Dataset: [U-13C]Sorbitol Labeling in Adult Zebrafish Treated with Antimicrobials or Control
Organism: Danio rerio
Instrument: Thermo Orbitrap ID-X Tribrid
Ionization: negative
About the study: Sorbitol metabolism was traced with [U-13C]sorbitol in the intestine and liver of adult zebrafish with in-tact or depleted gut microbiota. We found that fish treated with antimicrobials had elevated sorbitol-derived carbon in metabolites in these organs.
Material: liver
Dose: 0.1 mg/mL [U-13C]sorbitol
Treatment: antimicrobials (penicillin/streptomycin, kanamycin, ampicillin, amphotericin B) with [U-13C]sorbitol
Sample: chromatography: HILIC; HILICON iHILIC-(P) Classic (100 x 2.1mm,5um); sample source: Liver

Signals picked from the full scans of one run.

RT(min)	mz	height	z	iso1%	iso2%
1.39	229.146	8.6e3	-	-	-
1.39	443.230	7.3e3	-	-	-
1.39	758.498	6.9e3	-	-	-
1.39	349.188	5.3e3	-	-	-
1.39	239.165	5.1e3	-	-	-
1.39	341.161	5.1e3	-	-	-
1.39	389.164	5.1e3	-	-	-
1.39	872.538	4.5e3	-	-	-
1.39	323.171	4.1e3	-	-	-
1.39	372.166	4.1e3	-	-	-
1.39	420.242	4.0e3	-	-	-
1.39	257.212	3.5e3	-	-	-
1.39	286.202	6.5e4	1	14	-
1.39	226.181	6.9e3	-	-	-
1.39	285.170	5.1e3	-	-	-
1.39	94.980	4.8e3	-	-	-
1.39	278.143	4.4e3	-	-	-
1.39	880.508	3.7e3	-	-	-
1.39	375.203	3.6e3	-	-	-
1.40	329.152	2.1e4	-	-	-
1.40	197.154	1.4e4	-	-	-
1.40	227.165	1.1e4	-	-	-
1.40	309.191	8.9e3	-	-	-
1.40	276.127	7.0e3	-	-	-
1.40	407.168	5.5e3	-	-	-
1.40	350.200	5.1e3	-	-	-
1.40	174.957	4.9e3	-	-	-
1.40	360.185	4.5e3	-	-	-
1.40	271.155	4.2e3	-	-	-
1.40	899.565	4.2e3	-	-	-
1.40	362.201	4.2e3	-	-	-
1.40	127.015	4.0e3	-	-	-
1.41	370.169	3.2e4	1	25	-
1.41	348.185	2.6e4	-	-	-
1.41	442.227	2.1e4	-	-	-
1.41	466.227	1.1e4	-	-	-
1.41	346.133	1.1e4	-	-	-
1.41	372.185	8.0e3	-	-	-
1.41	169.050	7.3e3	-	-	-
1.41	368.130	7.1e3	-	-	-
